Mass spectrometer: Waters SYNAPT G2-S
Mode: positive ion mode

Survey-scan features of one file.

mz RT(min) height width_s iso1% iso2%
320.280 6.12 3.2e2 33 - -
871.647 6.12 2.0e2 24 - -
874.303 6.16 3.5e2 63 74 -
122.981 6.16 2.9e2 59 - -
362.289 6.16 2.5e2 71 - -
1022.236 6.16 2.2e2 9 - -
590.390 6.16 1.8e2 17 - -
128.954 6.21 3.1e2 37 - -
487.291 6.21 2.7e2 52 - -
876.204 6.24 3.0e2 47 - -
333.046 6.24 2.9e2 11 - -
349.314 6.24 2.6e2 24 - -
242.271 6.24 2.4e2 24 - -
490.199 6.24 2.4e2 41 - -
389.379 6.24 1.9e2 35 - -
613.318 6.28 2.6e2 33 - -
911.193 6.28 2.5e2 31 - -
333.058 6.28 2.0e2 16 - -
213.235 6.28 1.9e2 15 - -
277.096 6.28 1.8e2 13 - -
564.326 6.31 2.6e2 35 - -
936.500 6.31 2.4e2 21 - -
722.461 6.31 2.0e2 15 - -
694.139 6.31 1.9e2 20 - -
312.353 6.31 1.9e2 17 - -
181.031 6.34 4.6e2 76 - -
204.223 6.34 4.0e2 29 - -
753.186 6.34 3.1e2 22 - -
551.595 6.34 3.0e2 9 - -
225.158 6.34 2.8e2 13 - -
130.159 6.34 2.7e2 18 - -
332.920 6.34 2.4e2 13 - -
274.251 6.34 2.4e2 37 - -
182.501 6.34 1.8e2 19 - -
570.559 6.40 3.1e2 30 - -
259.274 6.40 3.0e2 17 - -
269.224 6.40 2.6e2 13 - -
415.232 6.40 2.1e2 35 - -
721.461 6.40 1.8e2 15 - -
497.445 6.43 2.8e2 20 - -
321.118 6.43 2.8e2 54 - -
394.254 6.43 2.7e2 17 - -
873.220 6.43 2.2e2 17 - -
219.183 6.43 1.7e2 33 - -
268.256 6.46 2.6e2 43 - -
617.015 6.46 2.5e2 44 - -
210.180 6.46 2.2e2 26 - -
530.497 6.50 4.0e2 18 - -
362.290 6.50 3.8e2 19 - -
237.201 6.50 3.8e2 17 - -
283.167 6.50 3.3e2 30 - -
950.216 6.50 2.7e2 9 - -
875.209 6.50 2.7e2 20 - -
408.342 6.50 2.6e2 46 - -
246.224 6.50 2.2e2 31 - -
409.165 6.50 2.2e2 24 - -
333.081 6.50 1.6e2 15 - -
837.181 6.53 2.5e2 21 - -
332.992 6.53 2.0e2 15 - -
341.002 6.53 1.9e2 15 - -
497.451 6.56 3.1e2 30 63 -
332.292 6.56 2.9e2 15 - -
101.117 6.56 2.2e2 18 - -
501.257 6.56 2.2e2 48 - -
178.120 6.56 2.1e2 41 - -
389.233 6.56 2.0e2 24 - -
910.183 6.62 2.9e2 61 - -
538.137 6.62 2.7e2 28 - -
537.134 6.62 2.7e2 24 - -
121.041 6.62 2.5e2 33 - -
309.030 6.65 2.7e2 21 - -
949.227 6.65 1.6e2 20 - -
430.417 6.65 1.5e2 13 - -
327.372 6.68 2.5e2 47 - -
710.152 6.68 2.4e2 13 - -
985.205 6.68 2.2e2 22 - -
243.281 6.68 2.0e2 13 - -
89.063 6.71 2.1e2 44 - -
162.008 6.71 2.1e2 19 - -
158.011 6.75 2.0e2 18 - -
409.159 6.75 1.8e2 8 - -
600.430 6.75 1.5e2 11 - -
402.386 6.78 2.7e2 24 - -
237.200 6.78 1.9e2 20 - -
332.874 6.83 2.4e2 18 - -
128.953 6.87 4.6e2 26 - -
110.098 6.87 3.3e2 19 - -
243.211 6.87 3.3e2 21 - -
332.959 6.87 2.2e2 19 - -
137.108 6.87 2.0e2 22 - -
318.266 6.90 4.2e2 67 - -
143.117 6.90 2.4e2 50 - -
516.219 6.93 3.6e2 52 - -
394.423 6.93 2.4e2 22 - -
151.086 6.93 1.7e2 13 - -
365.140 6.96 2.9e2 78 - -
722.462 6.96 2.1e2 24 - -
59.064 7.02 3.8e2 24 - -
1021.230 7.02 3.5e2 13 - -
393.191 7.02 2.8e2 21 - -
551.594 7.02 2.6e2 11 - -
389.377 7.02 1.9e2 20 - -
675.161 7.02 1.9e2 18 - -
286.300 7.05 3.3e2 28 - -
331.193 7.05 3.1e2 18 - -
371.212 7.05 3.0e2 26 - -
280.239 7.05 2.8e2 33 - -
608.348 7.08 2.8e2 54 - -
217.100 7.08 2.8e2 22 - -
1057.206 7.12 4.6e2 17 - -
130.159 7.12 3.1e2 19 - -
546.372 7.12 2.6e2 37 - -
231.245 7.12 2.5e2 41 - -
186.157 7.12 2.0e2 15 - -
332.292 7.15 3.4e2 11 - -
388.235 7.15 2.0e2 20 - -
551.599 7.18 3.9e2 15 - -
358.353 7.18 2.4e2 28 - -
985.202 7.18 2.4e2 24 - -
501.250 7.18 2.3e2 13 - -
260.236 7.18 2.2e2 17 - -
497.447 7.24 3.0e2 26 - -
849.198 7.24 2.4e2 15 - -
58.069 7.24 2.4e2 50 - -
501.256 7.27 3.1e2 13 - -
772.187 7.27 2.8e2 24 59 -
132.102 7.27 2.1e2 24 - -
151.085 7.30 4.2e2 13 - -
134.118 7.30 4.0e2 26 - -
320.282 7.30 3.2e2 26 - -
216.222 7.30 2.4e2 11 - -
193.130 7.30 2.2e2 35 - -
1130.229 7.33 4.7e2 43 68 -
269.296 7.33 4.4e2 18 - -
166.105 7.33 4.0e2 16 - -
1128.229 7.33 3.9e2 52 - -
124.088 7.33 3.4e2 97 - -
91.057 7.33 2.4e2 20 - -
399.230 7.33 2.1e2 17 - -
286.302 7.33 2.0e2 15 - -
73.087 7.33 1.8e2 19 - -
497.954 7.33 1.8e2 24 - -
564.327 7.37 3.5e2 66 - -
139.123 7.37 2.6e2 37 - -
137.071 7.37 2.1e2 31 - -
349.167 7.40 4.3e2 32 - -
688.155 7.40 3.7e2 11 - -
346.333 7.40 3.0e2 37 - -
389.232 7.40 2.9e2 37 - -
218.181 7.40 2.9e2 43 - -
128.954 7.45 4.0e2 73 - -
321.117 7.45 4.0e2 84 - -
476.283 7.45 3.2e2 77 - -
243.211 7.45 3.1e2 28 - -
125.108 7.45 2.8e2 33 - -
794.211 7.45 2.2e2 20 - -
604.313 7.45 2.1e2 30 - -
620.288 7.45 1.5e2 24 - -
70.068 7.49 3.9e2 54 - -
259.275 7.49 3.6e2 50 - -
996.222 7.49 2.4e2 43 - -
203.182 7.49 2.1e2 13 - -
272.249 7.52 4.2e2 52 - -
356.054 7.52 3.1e2 15 - -
381.233 7.52 3.1e2 16 - -
85.079 7.52 2.6e2 21 - -
995.225 7.52 2.1e2 18 - -
503.076 7.52 2.0e2 20 - -
280.240 7.55 4.1e2 17 - -
365.142 7.55 3.8e2 45 - -
922.209 7.55 3.3e2 45 - -
516.212 7.55 3.3e2 62 - -
277.093 7.55 3.1e2 10 - -
102.970 7.59 2.6e2 41 - -
332.294 7.62 3.4e2 52 - -
344.969 7.62 2.7e2 71 - -
73.087 7.62 2.7e2 46 - -
846.199 7.62 2.6e2 54 - -
997.220 7.62 2.2e2 35 - -
847.198 7.67 3.7e2 39 68 -
910.178 7.67 3.0e2 11 - -
198.192 7.67 2.9e2 48 - -
200.985 7.67 2.3e2 24 - -
769.200 7.67 2.0e2 13 - -
178.121 7.67 1.9e2 20 - -
818.304 7.71 3.9e2 43 - -
364.304 7.71 3.4e2 31 - -
269.225 7.71 3.1e2 37 - -
85.087 7.71 3.1e2 45 - -
149.024 7.71 3.1e2 65 - -
393.194 7.71 3.1e2 15 - -
985.212 7.71 2.4e2 30 - -
738.185 7.74 3.9e2 47 - -
324.241 7.74 2.8e2 13 - -
921.224 7.74 2.7e2 15 - -
376.341 7.74 1.9e2 19 - -
83.001 7.77 4.7e2 56 - -
338.952 7.77 3.8e2 22 - -
104.994 7.77 3.7e2 78 - -
1131.231 7.77 2.7e2 15 - -
